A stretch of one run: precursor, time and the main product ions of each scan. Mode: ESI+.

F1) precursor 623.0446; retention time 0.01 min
331.950 | 8%
351.962 | 7%
393.973 | 21%
413.977 | 8%
415.973 | 13%
455.988 | 13%
457.980 | 6%
475.994 | 22%
477.990 | 36%
540.007 | 100%
541.011 | 9%
558.019 | 35%

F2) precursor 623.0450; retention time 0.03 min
291.941 | 5%
331.954 | 12%
333.954 | 4%
351.958 | 4%
353.959 | 5%
393.970 | 20%
413.976 | 19%
415.970 | 12%
455.986 | 18%
457.978 | 5%
475.993 | 20%
477.988 | 36%
540.007 | 100%
541.008 | 10%
558.018 | 35%

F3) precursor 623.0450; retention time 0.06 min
290.929 | 5%
331.959 | 5%
351.962 | 7%
393.973 | 14%
413.979 | 14%
415.973 | 13%
455.991 | 12%
457.991 | 5%
475.994 | 20%
477.988 | 41%
540.007 | 100%
541.007 | 12%
558.018 | 30%

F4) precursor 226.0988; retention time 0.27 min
96.045 | 5%
107.034 | 4%
110.036 | 27%
122.059 | 6%
128.045 | 6%
134.047 | 5%
135.031 | 100%
136.035 | 6%
152.056 | 82%
153.041 | 32%

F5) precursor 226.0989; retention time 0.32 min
110.035 | 28%
135.030 | 100%
136.032 | 6%
152.057 | 85%
153.041 | 30%

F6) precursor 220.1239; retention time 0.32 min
107.070 | 5%
117.065 | 5%
119.036 | 27%
120.082 | 7%
121.051 | 12%
134.060 | 6%
134.098 | 7%
135.066 | 8%
136.063 | 37%
138.055 | 5%
146.095 | 8%
148.062 | 100%
149.067 | 8%
160.062 | 71%
161.063 | 5%
164.071 | 7%
185.082 | 5%
186.077 | 10%
187.087 | 8%
202.108 | 14%
203.025 | 6%

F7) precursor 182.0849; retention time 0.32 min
65.039 | 7%
77.038 | 12%
91.055 | 100%
92.054 | 7%
95.050 | 31%
107.049 | 36%
107.072 | 8%
110.059 | 6%
119.048 | 20%
120.082 | 7%
123.046 | 14%
134.061 | 5%
135.070 | 5%
136.077 | 12%

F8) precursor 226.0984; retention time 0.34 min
110.035 | 32%
135.030 | 100%
136.033 | 5%
152.057 | 73%
153.041 | 31%

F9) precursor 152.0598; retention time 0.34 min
80.025 | 14%
82.040 | 6%
93.008 | 6%
107.036 | 10%
110.035 | 27%
135.030 | 100%
136.033 | 7%
152.056 | 5%

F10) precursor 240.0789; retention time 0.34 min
94.028 | 5%
110.035 | 22%
112.040 | 6%
122.034 | 6%
135.030 | 100%
136.032 | 6%
140.036 | 7%
152.057 | 75%
153.041 | 27%

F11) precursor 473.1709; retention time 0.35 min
152.057 | 30%
174.039 | 15%
226.092 | 5%
248.075 | 100%
249.081 | 13%
341.051 | 5%
359.062 | 4%

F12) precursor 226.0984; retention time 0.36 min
110.035 | 32%
135.030 | 100%
136.033 | 6%
152.057 | 66%
153.041 | 31%

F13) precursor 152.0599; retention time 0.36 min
80.024 | 24%
82.041 | 8%
93.008 | 11%
107.036 | 16%
110.035 | 40%
135.030 | 100%
136.032 | 6%
152.056 | 7%

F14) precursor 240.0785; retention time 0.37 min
109.053 | 5%
110.035 | 26%
112.039 | 7%
122.034 | 5%
135.030 | 100%
136.031 | 8%
152.056 | 73%
153.041 | 34%
166.097 | 10%

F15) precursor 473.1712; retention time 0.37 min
152.057 | 17%
174.038 | 11%
248.076 | 100%
249.079 | 10%
252.082 | 8%
266.088 | 5%

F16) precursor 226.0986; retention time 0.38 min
107.035 | 4%
110.035 | 36%
134.046 | 4%
135.030 | 100%
136.033 | 5%
152.057 | 71%
153.041 | 34%

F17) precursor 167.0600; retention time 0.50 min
77.038 | 15%
78.041 | 5%
82.040 | 20%
84.959 | 23%
91.054 | 23%
95.049 | 5%
102.044 | 5%
103.055 | 67%
104.059 | 8%
105.045 | 10%
110.035 | 100%
120.081 | 36%
167.059 | 10%

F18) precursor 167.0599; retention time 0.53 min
77.039 | 23%
79.054 | 10%
82.040 | 10%
84.960 | 7%
91.055 | 18%
95.048 | 11%
102.048 | 11%
103.054 | 100%
104.058 | 8%
105.045 | 10%
110.035 | 44%
120.081 | 51%

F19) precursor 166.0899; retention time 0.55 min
77.039 | 27%
79.056 | 5%
82.041 | 4%
84.961 | 8%
91.054 | 27%
93.070 | 5%
95.049 | 10%
102.047 | 4%
103.054 | 100%
104.057 | 6%
105.045 | 13%
110.035 | 30%
120.081 | 22%

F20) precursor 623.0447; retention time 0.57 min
331.955 | 11%
351.961 | 5%
393.971 | 18%
413.976 | 13%
415.971 | 15%
455.987 | 16%
457.984 | 5%
475.995 | 18%
477.988 | 41%
540.005 | 100%
541.009 | 13%
558.016 | 30%

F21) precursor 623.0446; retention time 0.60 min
289.944 | 6%
331.955 | 9%
351.959 | 6%
353.958 | 6%
373.964 | 4%
393.973 | 17%
395.965 | 4%
413.977 | 12%
415.973 | 10%
455.987 | 17%
457.985 | 5%
475.995 | 21%
477.989 | 36%
478.992 | 5%
540.007 | 100%
541.011 | 18%
558.015 | 31%

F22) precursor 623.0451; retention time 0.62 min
125.992 | 5%
269.938 | 6%
289.945 | 5%
331.955 | 10%
351.961 | 8%
353.957 | 5%
373.971 | 5%
393.969 | 17%
395.970 | 4%
413.977 | 12%
415.973 | 12%
455.988 | 17%
457.981 | 4%
475.993 | 23%
477.990 | 35%
540.006 | 100%
541.009 | 13%
558.017 | 34%
559.018 | 5%

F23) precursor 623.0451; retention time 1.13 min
331.953 | 7%
351.961 | 11%
393.973 | 14%
395.968 | 5%
413.977 | 8%
415.969 | 12%
455.988 | 20%
457.984 | 6%
475.996 | 21%
477.989 | 42%
540.007 | 100%
541.009 | 12%
558.017 | 32%
559.013 | 5%

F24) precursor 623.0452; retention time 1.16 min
291.936 | 7%
331.959 | 6%
333.951 | 5%
351.961 | 7%
393.972 | 17%
413.976 | 13%
415.973 | 11%
455.988 | 14%
457.986 | 7%
475.993 | 20%
477.990 | 39%
540.006 | 100%
541.012 | 14%
558.018 | 26%
559.022 | 7%

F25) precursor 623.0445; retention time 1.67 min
289.946 | 5%
331.955 | 7%
351.962 | 6%
352.941 | 5%
353.955 | 5%
373.966 | 5%
393.971 | 12%
413.978 | 10%
415.973 | 15%
455.986 | 10%
475.991 | 16%
477.990 | 31%
478.992 | 7%
540.007 | 100%
541.013 | 10%
558.016 | 29%

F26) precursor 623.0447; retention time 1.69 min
289.947 | 6%
331.953 | 7%
351.961 | 11%
353.956 | 6%
393.972 | 27%
395.965 | 6%
413.979 | 11%
415.975 | 21%
455.987 | 23%
457.990 | 7%
475.993 | 26%
477.990 | 42%
478.972 | 5%
540.006 | 100%
541.009 | 13%
558.017 | 33%

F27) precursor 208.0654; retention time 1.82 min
79.055 | 4%
89.039 | 16%
91.055 | 5%
92.049 | 22%
106.066 | 11%
107.050 | 15%
116.050 | 100%
117.053 | 20%
119.050 | 6%
122.950 | 5%
133.049 | 8%
134.060 | 40%
144.044 | 68%
145.048 | 7%
158.967 | 5%
162.056 | 77%
163.057 | 5%
176.978 | 10%

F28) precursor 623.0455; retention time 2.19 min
289.944 | 5%
290.931 | 6%
291.940 | 5%
331.951 | 8%
333.947 | 5%
351.964 | 6%
353.957 | 5%
393.973 | 14%
413.981 | 10%
415.973 | 10%
455.987 | 12%
457.984 | 6%
475.996 | 17%
477.990 | 28%
478.985 | 5%
540.008 | 100%
541.009 | 10%
558.016 | 32%
559.019 | 6%

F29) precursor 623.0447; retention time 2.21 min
289.942 | 6%
291.939 | 6%
331.953 | 7%
351.962 | 8%
393.970 | 22%
395.964 | 5%
413.976 | 9%
415.974 | 12%
455.983 | 17%
457.986 | 5%
475.993 | 20%
477.989 | 42%
540.008 | 100%
541.010 | 8%
558.017 | 40%
559.018 | 5%

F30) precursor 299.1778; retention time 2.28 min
71.059 | 13%
83.059 | 13%
86.061 | 18%
87.044 | 100%
94.066 | 41%
96.056 | 32%
98.059 | 14%
109.074 | 15%
110.072 | 20%
110.096 | 73%
111.055 | 11%
111.093 | 29%
112.076 | 16%
113.083 | 17%
124.076 | 21%
127.093 | 10%
130.086 | 13%
135.091 | 14%
136.084 | 48%
137.072 | 21%
153.103 | 73%
154.098 | 51%
164.082 | 50%
171.112 | 29%
172.111 | 11%
179.091 | 12%
180.100 | 30%
181.109 | 29%
182.091 | 35%
197.103 | 11%
198.109 | 16%
199.119 | 33%
212.128 | 14%
213.137 | 60%
263.150 | 13%
281.161 | 29%

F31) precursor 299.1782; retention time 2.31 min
71.062 | 36%
83.060 | 15%
84.049 | 14%
86.071 | 13%
87.044 | 98%
94.066 | 68%
96.057 | 31%
98.081 | 13%
100.076 | 20%
109.076 | 12%
110.071 | 47%
110.097 | 100%
111.056 | 12%
111.093 | 13%
113.081 | 15%
124.075 | 34%
125.106 | 13%
126.089 | 13%
136.086 | 46%
137.079 | 19%
140.919 | 13%
150.104 | 17%
153.103 | 71%
154.096 | 58%
158.930 | 16%
164.081 | 98%
171.114 | 53%
179.096 | 14%
180.098 | 14%
181.108 | 20%
182.095 | 22%
198.111 | 20%
199.115 | 27%
213.138 | 29%
225.133 | 15%
281.158 | 28%

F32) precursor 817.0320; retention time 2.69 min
221.021 | 5%
238.986 | 6%
416.992 | 5%
417.993 | 5%
419.004 | 100%
420.008 | 16%
421.002 | 89%
422.007 | 14%
422.998 | 25%

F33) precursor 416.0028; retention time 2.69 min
81.033 | 10%
85.030 | 9%
127.041 | 31%
139.044 | 7%
145.005 | 14%
147.002 | 10%
158.995 | 11%
163.017 | 45%
165.015 | 12%
170.995 | 16%
182.997 | 26%
187.047 | 8%
198.994 | 16%
199.996 | 8%
200.990 | 21%
203.006 | 12%
218.974 | 30%
219.018 | 14%
219.987 | 8%
221.020 | 77%
226.990 | 14%
227.994 | 13%
236.983 | 26%
238.985 | 100%
239.984 | 7%
255.024 | 11%
272.964 | 11%
290.970 | 21%
290.996 | 27%
293.000 | 11%
309.007 | 34%
311.005 | 11%
314.968 | 10%
326.971 | 22%
328.971 | 20%
414.159 | 15%

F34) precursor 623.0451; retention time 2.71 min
331.952 | 13%
333.950 | 6%
351.960 | 10%
353.952 | 5%
393.970 | 19%
413.984 | 7%
415.976 | 11%
455.990 | 14%
457.985 | 4%
475.993 | 21%
477.988 | 34%
540.007 | 100%
541.013 | 8%
558.016 | 30%

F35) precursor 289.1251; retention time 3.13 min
84.959 | 6%
107.047 | 5%
112.990 | 5%
149.010 | 4%
213.103 | 14%
215.086 | 6%
229.096 | 100%
230.102 | 18%
243.114 | 5%

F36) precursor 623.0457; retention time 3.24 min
331.956 | 9%
351.958 | 7%
352.950 | 5%
353.955 | 6%
393.968 | 20%
413.976 | 8%
415.974 | 14%
455.986 | 15%
457.978 | 5%
475.993 | 20%
477.989 | 34%
478.983 | 7%
540.005 | 100%
541.007 | 12%
558.018 | 32%

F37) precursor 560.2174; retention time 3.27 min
126.093 | 6%
206.114 | 5%
227.176 | 6%
247.085 | 5%
288.920 | 5%
297.066 | 5%
322.110 | 5%
367.860 | 5%
373.898 | 5%
385.086 | 19%
403.096 | 100%
404.095 | 22%
441.200 | 5%
493.195 | 5%
557.215 | 5%
558.242 | 7%

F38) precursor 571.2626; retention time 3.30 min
569.314 | 100%

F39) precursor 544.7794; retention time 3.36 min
139.039 | 5%
163.043 | 5%
278.149 | 5%
283.136 | 5%
311.086 | 4%
353.179 | 7%
425.082 | 5%
440.906 | 6%
481.156 | 8%
483.988 | 5%
495.107 | 5%
502.154 | 6%
517.183 | 4%
527.104 | 5%
535.761 | 100%
536.262 | 56%
536.760 | 18%
542.182 | 4%
543.175 | 7%
543.228 | 8%

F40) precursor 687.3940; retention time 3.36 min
294.123 | 71%
354.178 | 68%
393.192 | 70%
429.117 | 77%
685.265 | 100%

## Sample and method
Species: Homo sapiens
Acquired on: maXis
Preparation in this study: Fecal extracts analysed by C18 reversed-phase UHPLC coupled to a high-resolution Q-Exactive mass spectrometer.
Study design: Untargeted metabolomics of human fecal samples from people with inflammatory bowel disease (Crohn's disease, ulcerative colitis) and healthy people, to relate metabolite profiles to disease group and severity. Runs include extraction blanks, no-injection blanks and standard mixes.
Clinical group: Crohn's disease
Material: feces
Dataset: IBD Severity Part 2 Human Samples
Repository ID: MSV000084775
